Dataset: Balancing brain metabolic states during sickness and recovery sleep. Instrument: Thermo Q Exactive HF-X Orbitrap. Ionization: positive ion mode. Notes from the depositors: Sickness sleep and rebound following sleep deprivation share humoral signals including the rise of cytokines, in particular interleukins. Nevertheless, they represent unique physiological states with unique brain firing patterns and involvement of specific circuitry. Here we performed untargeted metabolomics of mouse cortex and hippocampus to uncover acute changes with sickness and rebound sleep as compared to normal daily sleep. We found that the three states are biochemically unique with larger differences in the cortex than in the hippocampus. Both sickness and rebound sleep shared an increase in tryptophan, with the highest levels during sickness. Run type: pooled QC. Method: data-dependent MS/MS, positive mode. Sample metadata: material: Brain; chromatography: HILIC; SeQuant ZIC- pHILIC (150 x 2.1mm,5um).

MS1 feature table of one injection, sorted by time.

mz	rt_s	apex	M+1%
238.092	426	4.6e5	-
254.080	426	4.6e5	-
72.081	427	7.3e6	4
77.091	427	6.2e6	-
119.090	427	3.5e6	-
212.090	427	9.9e5	-
123.097	427	8.2e5	-
213.095	428	7.5e5	-
367.143	429	4.5e5	23
167.154	430	7.2e6	9
84.081	430	7.6e5	-
124.087	431	6.5e6	-
204.123	431	5.8e6	-
137.046	431	4.7e6	-
202.180	431	4.3e6	-
239.139	431	3.5e6	-
132.102	431	3.3e6	-
111.092	431	2.8e6	-
250.051	431	2.0e6	-
122.081	431	2.0e6	-
156.072	431	1.8e6	-
112.050	431	1.5e6	-
123.055	431	1.2e6	-
150.058	431	7.7e5	-
136.062	431	7.5e5	-
139.119	431	7.4e5	-
188.070	431	6.3e5	-
168.069	431	6.2e5	-
119.086	431	5.8e5	-
118.089	431	4.9e5	-
118.076	431	4.7e5	-
315.158	431	3.2e5	-
125.071	431	3.5e6	-
160.097	431	2.3e6	-
162.076	431	1.4e6	-
83.060	431	1.1e6	-
572.488	431	4.1e5	-
166.072	432	8.8e5	-
335.109	432	4.2e5	-
282.146	433	7.0e5	-
175.058	433	4.6e5	-
144.982	434	3.2e6	-
70.065	435	2.3e6	-
167.154	436	7.0e6	-
144.982	436	3.1e6	4
122.095	437	7.9e5	-
75.076	438	5.2e6	-
116.060	440	1.8e6	-
415.211	440	4.2e5	-
714.468	440	3.5e5	51
327.158	441	1.3e6	13
333.172	441	8.6e5	-
240.109	441	6.9e5	-
115.707	441	3.9e5	-
163.111	441	3.6e5	-
121.087	442	1.5e6	-
117.068	442	9.2e5	-
237.147	442	8.8e5	-
231.134	442	4.9e5	-
116.435	442	4.0e5	-
122.477	442	3.7e5	-
115.708	442	3.6e5	-
121.081	443	6.0e6	-
198.089	443	1.8e6	7
212.089	443	6.9e5	-
116.073	444	2.3e6	-
223.096	444	1.0e6	-
212.089	444	8.6e5	-
116.063	444	7.7e5	15
134.117	445	1.3e6	-
116.074	445	7.3e5	-
141.999	445	5.3e5	-
225.131	445	3.7e5	-
111.092	446	3.3e6	-
177.055	446	1.2e6	-
190.144	446	1.1e6	-
122.075	446	7.4e5	-
149.117	446	4.1e5	-
124.087	447	5.7e6	-
231.170	447	3.5e6	11
116.061	447	1.3e6	-
116.075	447	4.3e5	-
213.016	447	4.1e5	-
146.081	448	4.8e6	5
124.087	450	6.1e6	-
111.092	450	4.0e6	-
100.076	450	1.1e6	-
116.107	450	6.4e5	-
195.088	450	6.1e5	-
192.065	450	5.4e5	-
139.112	450	3.2e5	-
229.155	451	3.3e5	-
128.107	452	5.2e6	-
144.982	452	3.9e6	-
212.090	452	8.6e5	-
199.037	454	1.5e6	6
247.165	455	3.8e6	9
125.071	455	3.2e6	-
786.163	455	4.7e5	-
322.054	455	4.6e5	-
189.123	456	2.3e6	11
83.060	456	1.1e6	-
224.128	457	2.9e6	-
143.081	457	1.2e6	-
306.080	457	6.8e5	-
158.092	457	3.2e5	-
203.052	458	1.5e6	-
446.119	458	3.6e5	-
190.082	458	3.3e5	-
219.026	458	3.2e5	-
162.115	459	5.9e6	-
124.087	459	5.4e6	-
138.082	459	4.1e6	-
162.095	459	3.5e6	-
162.117	459	3.4e6	-
145.099	459	2.4e6	-
212.099	459	1.5e6	-
139.123	459	7.3e6	-
136.076	459	6.7e6	-
162.128	459	2.3e6	-
162.129	460	3.8e6	-
162.108	460	3.8e6	-
162.097	460	2.7e6	12
202.180	460	1.5e6	-
162.106	460	1.0e6	-
162.103	460	7.8e5	-
329.005	460	7.1e5	-
212.119	460	7.0e5	-
172.097	460	3.4e5	-
133.061	460	3.3e5	-
247.129	460	3.1e5	-
102.091	461	2.3e6	-
163.109	461	2.2e6	-
195.123	461	5.0e5	-
219.134	461	3.9e5	-
85.028	461	3.5e5	-
124.087	462	5.6e6	-
91.054	462	2.0e6	12
103.039	462	1.3e6	-
134.081	462	1.0e6	-
430.138	462	6.1e5	-
285.013	462	4.8e5	-
120.072	462	4.5e5	-
121.065	462	4.2e5	-
393.168	462	3.7e5	-
149.051	463	1.4e6	-
101.069	463	8.0e5	-
97.056	463	6.5e5	-
161.512	463	6.3e5	-
162.716	463	6.3e5	-
173.021	463	5.5e5	-
123.071	463	4.2e5	-
192.113	463	4.0e5	-
161.096	463	3.5e5	-
247.057	463	6.1e6	9
125.051	463	3.6e6	-
162.108	463	3.5e6	-
147.044	463	1.7e6	9
269.039	463	1.6e6	-
162.104	463	1.2e6	-
162.120	463	7.7e5	-
275.135	463	7.5e5	-
115.086	463	6.3e5	-
438.158	463	5.8e5	-
428.131	463	4.9e5	-
403.196	463	4.6e5	-
193.133	463	4.2e5	-
149.023	464	7.2e6	-
144.065	464	5.2e6	5
123.044	464	4.2e6	7
130.067	464	3.8e6	-
191.105	464	3.2e6	-
119.049	464	2.1e6	12
127.076	464	2.0e6	-
162.107	464	1.8e6	-
121.056	464	1.7e6	-
98.984	464	1.7e6	-
162.119	464	1.4e6	-
130.050	464	1.3e6	-
212.070	464	9.6e5	-
93.061	464	9.5e5	-
118.065	464	6.2e5	-
212.087	464	4.7e5	-
191.111	464	4.3e5	-
140.011	464	3.6e5	-
163.075	464	3.3e5	-
212.098	465	2.0e6	-
156.074	465	1.8e6	-
212.089	465	9.9e5	-
196.051	465	6.2e5	-
194.045	465	5.6e5	-
182.085	465	5.5e5	-
315.158	465	4.6e5	-
163.119	465	4.2e5	-
172.169	466	1.6e6	-
98.078	466	1.2e6	-
212.101	466	1.1e6	-
161.514	466	8.4e5	-
162.714	466	8.3e5	-
95.049	466	7.8e5	-
84.044	466	5.9e5	-
375.188	466	4.3e5	-
212.996	466	3.6e5	-
211.200	466	3.3e5	-
204.072	467	7.1e5	-
140.126	467	5.5e5	-
279.118	467	3.8e5	-
147.121	467	4.3e6	3
276.144	467	3.1e6	14
212.090	467	9.2e5	-
212.121	467	6.6e5	-
215.094	467	5.2e5	-
344.091	467	4.2e5	-
192.103	467	3.8e5	-
280.162	467	3.4e5	-
124.087	468	5.1e6	-
111.092	468	4.0e6	-
134.117	468	7.6e5	-
122.081	469	3.7e6	-
192.050	469	2.6e6	-
156.075	469	8.2e5	-
87.044	469	4.6e5	-
159.065	469	4.0e5	-
166.053	470	1.6e6	-
173.081	470	1.1e6	-
139.123	471	5.9e6	-
172.067	471	3.5e6	-
135.101	471	3.3e6	-
144.102	472	4.5e5	-
234.077	473	3.2e6	-
205.068	474	1.7e6	-
262.128	474	6.3e5	17
139.123	475	6.1e6	-
130.159	475	2.2e6	-
90.091	475	1.2e6	-
217.154	475	7.2e5	-
205.068	478	4.5e6	6
183.086	478	1.8e6	-
204.123	478	6.9e5	-
156.991	478	6.3e5	-
200.113	478	4.6e5	-
129.055	478	4.0e5	-
158.986	478	3.4e5	-
246.145	479	5.7e5	-
111.044	479	3.8e5	-
282.119	480	3.9e6	10
180.087	481	7.7e5	-
150.077	481	4.8e5	-
248.113	482	1.0e6	16
277.089	482	4.0e5	-
350.101	483	5.0e5	-
348.069	484	2.9e6	10
543.182	484	5.7e5	-
197.044	484	4.6e5	-
121.028	485	9.4e5	-
641.200	485	7.8e5	29
256.081	485	6.8e5	-
220.190	485	5.4e5	-
112.076	485	3.5e5	-
322.106	486	1.8e6	12
413.176	486	1.7e6	19
212.119	486	7.2e5	-
355.170	486	5.0e5	-
171.113	487	6.9e6	-
128.107	487	4.8e6	-
124.087	487	4.4e6	-
125.071	487	2.5e6	-
314.084	487	1.2e6	14
212.089	487	9.8e5	-
423.182	487	4.9e5	-
148.060	487	4.2e5	-
330.058	487	4.1e5	-
240.142	487	4.0e5	-
276.195	488	5.4e5	-
195.123	488	3.2e5	-
212.090	489	8.7e5	-
132.065	489	4.0e5	-
214.071	489	3.3e5	-
349.117	489	4.8e6	11
212.069	489	6.0e5	-
86.060	492	1.4e6	-
203.052	492	5.4e5	-
232.043	492	3.7e5	-
210.061	493	2.7e6	-
238.092	493	3.2e5	-
176.971	494	2.5e6	-
176.092	494	1.1e6	-
184.181	494	4.0e5	-
217.107	495	2.8e6	-
385.128	495	2.6e6	19
308.091	495	1.3e6	-
193.998	495	8.3e5	-
90.055	495	5.2e5	-
136.062	495	4.4e5	-
106.086	495	3.2e5	-
79.021	496	5.3e5	-
144.982	496	5.2e6	-
132.102	496	4.1e6	6
174.040	496	1.6e6	-
134.081	496	1.4e6	-
187.060	496	7.5e5	-
169.049	496	5.0e5	-
125.076	497	6.8e6	-
263.073	497	3.3e6	11
126.022	498	1.7e6	-
223.081	498	5.5e5	-
97.028	498	5.5e5	-
233.149	498	3.3e5	-
212.120	499	8.9e5	-
168.077	499	7.6e5	-
198.953	499	5.8e5	-
199.021	499	5.0e5	-
279.047	499	4.9e5	-
194.066	499	4.9e5	-
298.039	499	3.6e5	-
171.113	500	6.9e6	-
146.980	500	2.4e6	-
290.134	500	1.5e6	13
364.117	500	1.2e6	-
120.076	500	8.1e5	-
84.044	500	5.7e5	-
146.045	500	3.9e5	-
144.982	501	5.1e6	-
107.065	501	3.4e6	-
118.123	501	2.3e6	8
120.054	501	9.4e5	-
360.149	501	9.3e5	-
212.071	501	9.1e5	-
361.057	501	3.2e5	-
212.100	501	1.1e6	-
214.099	501	1.0e6	-
480.115	501	3.8e5	-
214.091	502	7.3e6	-
207.061	502	2.7e6	6
265.085	502	2.1e6	8
115.075	502	6.0e5	-
574.094	502	5.7e5	-
124.079	502	4.2e5	-
74.060	503	6.8e6	3
177.039	503	4.0e6	7
148.004	503	2.5e6	-
78.067	503	2.1e6	-
124.073	503	1.8e6	-
296.097	503	1.0e6	11
95.013	503	5.3e5	-
203.139	503	5.1e5	-
121.063	503	4.3e5	-
163.978	503	3.8e5	-
85.028	503	3.4e5	-
125.072	504	1.7e6	-
245.080	504	1.5e6	-
194.066	504	9.5e5	-
398.033	504	6.1e5	-
141.018	504	3.4e5	-
194.084	505	6.5e6	-
143.048	505	3.7e6	-
773.076	505	8.9e5	25
523.047	505	8.2e5	-
495.109	505	7.0e5	-
212.103	505	6.3e5	-
276.191	505	6.2e5	-
250.091	505	4.5e5	-
552.082	505	3.7e5	-
107.065	505	4.3e6	-
170.058	505	4.0e6	-
198.097	505	1.2e6	-
247.129	505	3.2e5	-
167.048	506	4.6e6	-
241.129	506	2.9e6	13
620.123	506	3.9e5	-
126.019	507	2.5e6	-
139.123	508	5.3e6	-
162.112	508	2.5e6	-
259.107	508	1.9e6	-
120.064	508	1.1e6	-
122.084	508	8.1e5	-
126.435	508	5.3e5	-
215.164	508	5.2e5	-
204.123	508	4.9e5	-
213.092	508	4.4e5	-
116.143	508	3.4e5	-
810.132	508	3.2e5	-
191.102	509	5.4e6	-
102.128	509	1.1e6	-
86.096	509	4.7e5	-
218.110	509	3.7e5	-
174.076	509	3.5e5	-
688.586	510	1.3e6	49
442.127	510	1.2e6	-
813.601	510	1.0e6	72
258.058	510	5.0e5	-
126.011	510	5.4e6	-
125.000	510	5.2e6	-
143.107	510	1.2e6	-
877.108	510	9.4e5	-
88.112	510	6.6e5	-
129.091	510	5.8e5	-
126.017	511	1.5e6	-
815.100	511	5.4e5	-
122.096	511	4.3e5	-
